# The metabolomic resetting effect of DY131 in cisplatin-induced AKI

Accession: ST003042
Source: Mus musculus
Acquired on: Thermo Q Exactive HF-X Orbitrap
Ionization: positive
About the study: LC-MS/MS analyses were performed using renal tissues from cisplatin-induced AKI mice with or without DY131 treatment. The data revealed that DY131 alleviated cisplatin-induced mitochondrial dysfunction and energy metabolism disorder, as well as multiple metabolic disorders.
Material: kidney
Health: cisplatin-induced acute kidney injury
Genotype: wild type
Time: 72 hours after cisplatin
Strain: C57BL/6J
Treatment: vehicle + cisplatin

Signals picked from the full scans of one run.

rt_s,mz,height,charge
15,87.1,8.5e5,-
23,429.4,6.4e5,1
26,369.3,1.0e6,1
29,134.1,2.1e7,1
29,175.1,8.9e5,1
29,132.0,6.3e5,-
29,106.1,4.1e5,-
30,610.2,1.6e6,1
30,812.7,1.4e6,1
30,795.6,9.4e5,1
30,612.2,6.3e5,1
31,663.4,3.6e6,1
31,536.2,2.9e6,1
31,730.5,2.6e6,1
31,682.5,1.7e6,1
31,385.3,1.3e6,1
31,197.1,1.1e6,-
31,658.5,9.0e5,1
31,337.3,8.5e5,-
31,706.5,8.4e5,1
31,684.6,8.2e5,1
31,680.5,6.4e5,1
31,355.1,6.2e5,1
31,371.1,6.0e5,-
31,436.3,4.6e5,-
32,429.4,1.9e6,-
32,446.4,1.6e6,1
32,430.4,1.1e6,1
32,718.6,8.4e5,1
32,428.4,5.6e5,-
32,313.3,5.3e5,1
32,459.3,4.3e5,-
33,408.3,6.4e5,-
34,520.5,5.6e6,1
34,538.5,3.2e6,-
34,376.3,3.2e6,-
34,646.6,2.1e6,1
34,628.6,2.1e6,1
34,262.3,1.5e6,1
34,282.3,1.2e6,1
34,393.3,1.2e6,-
34,602.6,8.2e5,-
34,630.6,7.7e5,-
34,648.6,7.5e5,1
34,264.3,6.3e5,-
35,144.1,1.8e7,1
35,536.5,7.2e6,1
35,519.5,4.6e6,-
35,280.3,1.5e6,1
35,256.3,5.0e5,-
36,296.3,2.9e6,1
36,298.3,1.9e6,1
36,294.2,6.1e5,-
36,279.2,5.7e5,-
37,386.3,1.6e7,-
37,337.3,1.5e7,1
37,884.5,8.8e6,1
37,339.3,8.4e6,1
37,146.1,6.4e6,1
37,361.3,3.4e6,-
37,228.2,2.0e6,1
37,838.6,1.8e6,-
37,120.1,1.4e6,-
37,91.0,9.2e5,-
37,118.1,8.9e5,-
37,860.6,6.9e5,-
37,245.2,4.7e5,-
38,577.5,6.7e6,1
38,288.3,6.0e6,1
38,316.3,2.3e6,-
38,102.1,1.5e6,-
38,132.1,1.4e6,-
38,184.1,1.2e6,-
38,164.1,9.1e5,-
38,208.2,8.2e5,-
38,575.5,8.2e5,1
38,604.5,4.3e5,-
39,792.6,8.8e7,1
39,818.6,2.3e7,1
39,834.6,1.1e7,1
39,816.6,8.7e6,1
39,832.6,8.1e6,1
39,830.6,6.9e6,1
39,790.6,6.5e6,-
39,766.6,4.9e6,1
39,854.6,3.3e6,1
39,774.5,1.8e6,1
39,879.6,7.1e5,-
39,776.6,6.5e5,-
39,806.6,6.4e7,1
39,782.6,2.9e7,1
39,810.6,1.6e7,1
39,768.6,6.5e6,1
39,764.6,1.6e6,-
39,804.5,1.5e6,-
39,748.5,1.1e6,1
39,750.5,1.0e6,1
39,778.6,9.2e5,1
39,772.5,6.6e5,-
39,752.6,4.1e5,-
40,780.5,2.6e6,1
45,385.3,2.8e6,1
47,337.3,2.2e6,1
47,339.3,1.2e6,1
47,122.1,2.8e6,-
48,104.1,2.2e6,-
48,199.1,3.9e5,-
49,173.1,6.2e5,-
51,134.1,1.1e6,-
51,87.1,5.5e5,-
52,90.1,1.8e6,-
52,175.1,9.8e5,-
57,108.1,9.4e6,1
57,295.1,8.1e5,-
57,147.0,6.0e5,-
57,125.1,4.1e6,-
57,316.3,7.3e5,1
59,288.3,2.2e6,1
60,134.1,7.0e6,-
60,164.1,3.6e6,1
60,744.6,1.5e6,1
60,122.7,1.2e6,-
60,274.3,7.7e5,-
60,746.6,7.7e5,-
60,756.6,6.8e5,-
60,878.6,5.6e5,1
60,96.0,5.5e5,-
61,123.1,4.6e8,1
61,119.1,1.6e6,-
61,854.6,1.3e6,1
61,123.4,1.1e6,-
61,732.6,9.7e5,1
61,80.0,8.8e5,-
61,97.0,5.7e5,-
61,246.2,4.2e5,-
62,758.6,1.8e7,1
62,760.6,8.3e6,1
62,816.6,3.5e6,1
62,120.1,1.4e6,-
63,818.6,9.9e6,1
63,832.6,3.3e6,1
63,734.6,2.9e6,1
63,835.6,2.4e6,1
63,790.6,2.4e6,-
63,774.5,1.3e6,-
63,577.5,1.2e6,1
63,814.6,1.0e6,-
64,130.1,1.9e6,-
65,830.6,2.6e6,1
66,792.6,2.9e7,1
66,834.6,4.2e6,-
66,775.5,6.3e5,1
66,791.6,1.2e6,-
66,101.1,4.2e5,-
66,772.5,4.1e5,1
68,837.6,5.9e5,-
72,778.6,5.6e5,-
74,804.5,5.6e5,-
76,111.1,1.1e7,-
76,86.1,4.6e5,-
77,110.1,8.3e5,-
81,725.5,5.3e5,-
82,147.1,1.2e6,-
82,112.1,5.7e5,-
83,780.5,1.3e6,-
84,282.3,4.8e6,1
84,300.3,3.8e6,1
85,153.1,5.4e6,1
85,177.1,7.8e5,-
87,280.3,2.7e6,1
87,298.3,2.5e6,-
88,752.6,4.2e5,-
89,144.1,4.0e5,-
91,161.1,6.6e5,-
92,756.6,4.1e5,-
93,250.1,2.0e6,1
94,298.1,4.7e6,1
94,136.1,1.2e6,-
101,87.1,6.9e5,-
108,812.6,9.7e5,-
108,101.1,5.0e5,-
109,756.6,4.5e5,-
112,790.5,9.5e5,1
112,795.6,7.7e5,-
114,780.5,1.3e6,1
115,724.5,1.1e6,-
116,812.6,1.1e6,-
125,762.6,8.2e5,-
130,764.5,9.1e5,1
130,162.1,4.1e5,-
131,795.6,5.2e5,-
135,757.6,4.0e5,-
136,87.1,5.8e5,-
138,758.6,2.5e7,1
138,760.6,1.2e7,1
138,786.6,6.5e6,1
138,740.5,1.9e6,1
138,744.6,1.8e6,1
138,756.6,8.8e5,-
138,747.6,4.9e5,-
